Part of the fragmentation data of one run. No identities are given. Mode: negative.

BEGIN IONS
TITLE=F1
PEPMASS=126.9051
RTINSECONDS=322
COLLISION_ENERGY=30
126.9050 100
END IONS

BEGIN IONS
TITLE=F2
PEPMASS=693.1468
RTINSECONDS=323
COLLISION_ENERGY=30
339.0520 100
489.5533 16
END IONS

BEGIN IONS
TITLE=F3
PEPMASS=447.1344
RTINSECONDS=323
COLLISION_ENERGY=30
447.1349 100
149.0000 15
279.2331 13
284.5938 6
END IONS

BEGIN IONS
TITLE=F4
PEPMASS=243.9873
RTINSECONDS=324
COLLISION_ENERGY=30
183.0463 100
242.0212 95
END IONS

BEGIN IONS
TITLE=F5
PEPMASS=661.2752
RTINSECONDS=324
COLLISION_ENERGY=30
171.0069 100
433.2360 51
152.9979 48
END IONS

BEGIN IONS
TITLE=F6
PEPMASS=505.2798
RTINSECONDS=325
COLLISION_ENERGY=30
145.0292 100
END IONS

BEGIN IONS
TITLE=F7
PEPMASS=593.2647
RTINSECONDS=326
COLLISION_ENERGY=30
593.2639 100
END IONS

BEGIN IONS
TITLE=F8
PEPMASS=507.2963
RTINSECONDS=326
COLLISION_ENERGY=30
145.0296 100
415.2437 96
433.2616 86
163.0382 80
END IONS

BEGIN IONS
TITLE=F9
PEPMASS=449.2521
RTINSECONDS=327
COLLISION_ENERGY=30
161.0243 100
END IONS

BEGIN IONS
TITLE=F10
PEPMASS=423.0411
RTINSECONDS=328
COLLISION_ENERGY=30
328.0608 100
313.0387 28
END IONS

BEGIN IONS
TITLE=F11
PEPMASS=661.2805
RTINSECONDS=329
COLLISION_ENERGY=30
171.0057 100
152.9971 78
433.2373 48
END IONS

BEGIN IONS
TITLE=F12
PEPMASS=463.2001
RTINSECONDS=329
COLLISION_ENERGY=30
300.0271 100
463.2012 78
177.0388 35
END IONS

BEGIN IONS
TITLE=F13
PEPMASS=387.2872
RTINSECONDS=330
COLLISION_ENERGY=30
223.5209 100
161.0227 61
END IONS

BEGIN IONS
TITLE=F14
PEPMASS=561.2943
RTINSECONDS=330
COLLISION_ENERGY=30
515.2842 100
101.0240 51
END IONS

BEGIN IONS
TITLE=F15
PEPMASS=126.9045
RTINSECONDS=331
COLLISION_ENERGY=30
126.9064 100
END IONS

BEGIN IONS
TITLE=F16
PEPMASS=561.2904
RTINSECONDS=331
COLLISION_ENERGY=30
515.2863 100
383.2467 53
159.0304 44
END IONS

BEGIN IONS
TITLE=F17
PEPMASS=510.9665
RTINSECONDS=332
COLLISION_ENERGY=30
431.0054 100
354.3079 8
END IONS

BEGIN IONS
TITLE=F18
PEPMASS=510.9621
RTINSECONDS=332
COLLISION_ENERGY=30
431.0043 100
END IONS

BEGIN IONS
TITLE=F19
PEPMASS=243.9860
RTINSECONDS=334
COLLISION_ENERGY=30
198.0301 100
END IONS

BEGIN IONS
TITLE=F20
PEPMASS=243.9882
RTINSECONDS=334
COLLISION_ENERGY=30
242.0224 100
END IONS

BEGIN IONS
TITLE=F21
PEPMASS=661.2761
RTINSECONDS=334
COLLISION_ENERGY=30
171.0066 100
152.9958 96
661.2725 69
433.2372 45
171.9103 15
END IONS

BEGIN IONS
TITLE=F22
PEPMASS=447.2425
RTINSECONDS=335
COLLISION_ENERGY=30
161.0252 100
285.2062 42
END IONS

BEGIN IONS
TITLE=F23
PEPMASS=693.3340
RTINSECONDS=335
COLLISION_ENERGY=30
397.1345 100
339.0497 49
249.1865 47
END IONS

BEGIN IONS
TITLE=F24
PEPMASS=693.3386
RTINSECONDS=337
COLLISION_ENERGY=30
397.1347 100
339.0522 61
249.1867 39
347.4062 25
END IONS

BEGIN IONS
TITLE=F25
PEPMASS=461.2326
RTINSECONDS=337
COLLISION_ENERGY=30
293.2132 100
275.2022 80
193.7253 32
END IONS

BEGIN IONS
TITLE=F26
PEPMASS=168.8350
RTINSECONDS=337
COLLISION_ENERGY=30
110.9278 100
123.9082 94
104.0383 71
END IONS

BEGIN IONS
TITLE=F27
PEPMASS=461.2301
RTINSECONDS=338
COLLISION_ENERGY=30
293.2126 100
275.2014 91
235.1703 40
END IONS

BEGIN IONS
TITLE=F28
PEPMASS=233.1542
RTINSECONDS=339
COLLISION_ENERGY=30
233.1548 100
END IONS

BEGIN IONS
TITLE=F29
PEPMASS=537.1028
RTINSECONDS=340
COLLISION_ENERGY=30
375.0720 100
END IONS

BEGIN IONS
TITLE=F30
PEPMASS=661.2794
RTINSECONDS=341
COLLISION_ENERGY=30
171.0065 100
152.9956 82
433.2403 40
260.2983 19
END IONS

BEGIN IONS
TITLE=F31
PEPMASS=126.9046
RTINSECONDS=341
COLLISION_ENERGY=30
126.9042 100
END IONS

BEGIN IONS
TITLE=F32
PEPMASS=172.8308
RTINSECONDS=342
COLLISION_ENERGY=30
137.4397 100
END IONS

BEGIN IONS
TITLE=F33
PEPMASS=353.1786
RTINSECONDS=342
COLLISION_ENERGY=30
191.0559 100
353.1779 53
135.0456 44
183.0105 30
END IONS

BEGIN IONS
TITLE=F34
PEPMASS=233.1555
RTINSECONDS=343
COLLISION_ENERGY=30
233.1568 100
END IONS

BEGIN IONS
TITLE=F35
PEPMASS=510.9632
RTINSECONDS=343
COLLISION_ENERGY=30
431.0058 100
342.3393 13
END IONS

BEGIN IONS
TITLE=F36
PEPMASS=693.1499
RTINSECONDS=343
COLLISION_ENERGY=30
339.0515 100
131.0387 29
160.7794 29
END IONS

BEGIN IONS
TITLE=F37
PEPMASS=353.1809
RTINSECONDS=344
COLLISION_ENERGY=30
191.0557 100
353.1786 87
183.0119 36
END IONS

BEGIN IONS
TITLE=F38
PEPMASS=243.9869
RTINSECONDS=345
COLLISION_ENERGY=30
242.0498 100
206.0713 24
END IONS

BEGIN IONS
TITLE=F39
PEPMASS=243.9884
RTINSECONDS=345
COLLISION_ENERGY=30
242.0220 100
END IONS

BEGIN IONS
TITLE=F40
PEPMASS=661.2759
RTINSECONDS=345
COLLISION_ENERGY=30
171.0061 100
152.9961 73
433.2340 31
661.2789 20
279.2318 11
END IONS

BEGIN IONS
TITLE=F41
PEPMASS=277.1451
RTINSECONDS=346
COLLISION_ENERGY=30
277.1536 100
END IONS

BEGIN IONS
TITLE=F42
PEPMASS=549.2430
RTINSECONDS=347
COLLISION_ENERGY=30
549.2405 100
225.0044 56
END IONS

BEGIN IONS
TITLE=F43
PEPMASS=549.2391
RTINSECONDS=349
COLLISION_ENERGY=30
549.2374 100
225.0078 50
END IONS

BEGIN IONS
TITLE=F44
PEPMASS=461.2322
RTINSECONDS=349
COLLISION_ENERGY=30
293.2112 100
END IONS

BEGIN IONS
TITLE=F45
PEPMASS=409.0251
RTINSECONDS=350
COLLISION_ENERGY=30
314.0439 100
END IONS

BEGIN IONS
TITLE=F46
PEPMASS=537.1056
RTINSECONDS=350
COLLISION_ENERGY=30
375.0721 100
201.0174 100
149.8621 32
END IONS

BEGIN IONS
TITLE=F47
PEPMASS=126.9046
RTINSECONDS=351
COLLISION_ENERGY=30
126.9048 100
END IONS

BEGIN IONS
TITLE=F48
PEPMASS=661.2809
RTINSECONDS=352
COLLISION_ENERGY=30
171.0064 100
152.9940 77
433.2359 58
661.2820 45
279.2355 35
227.0306 23
END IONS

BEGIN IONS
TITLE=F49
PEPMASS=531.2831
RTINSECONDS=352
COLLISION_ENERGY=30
249.1879 100
END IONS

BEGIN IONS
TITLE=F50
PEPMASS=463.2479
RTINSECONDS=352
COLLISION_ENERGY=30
295.2266 100
300.0287 55
END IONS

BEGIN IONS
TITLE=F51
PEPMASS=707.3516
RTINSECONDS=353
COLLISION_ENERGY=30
397.1357 100
263.2018 60
415.1451 38
END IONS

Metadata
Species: Ipomoea batatas
Acquired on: Shimadzu LCMS-9030
Preparation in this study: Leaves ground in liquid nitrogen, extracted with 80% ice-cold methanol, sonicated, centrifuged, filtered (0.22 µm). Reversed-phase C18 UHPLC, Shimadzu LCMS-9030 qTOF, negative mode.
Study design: Leaf metabolite profiles of four sweet potato cultivars grown in a randomized block trial in South Africa were compared by untargeted LC-MS. The aim was to find biochemical differences between cultivars.
Extract: 80% methanol
Strain: Atacama
Method: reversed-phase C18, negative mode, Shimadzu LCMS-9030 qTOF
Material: leaves
Title: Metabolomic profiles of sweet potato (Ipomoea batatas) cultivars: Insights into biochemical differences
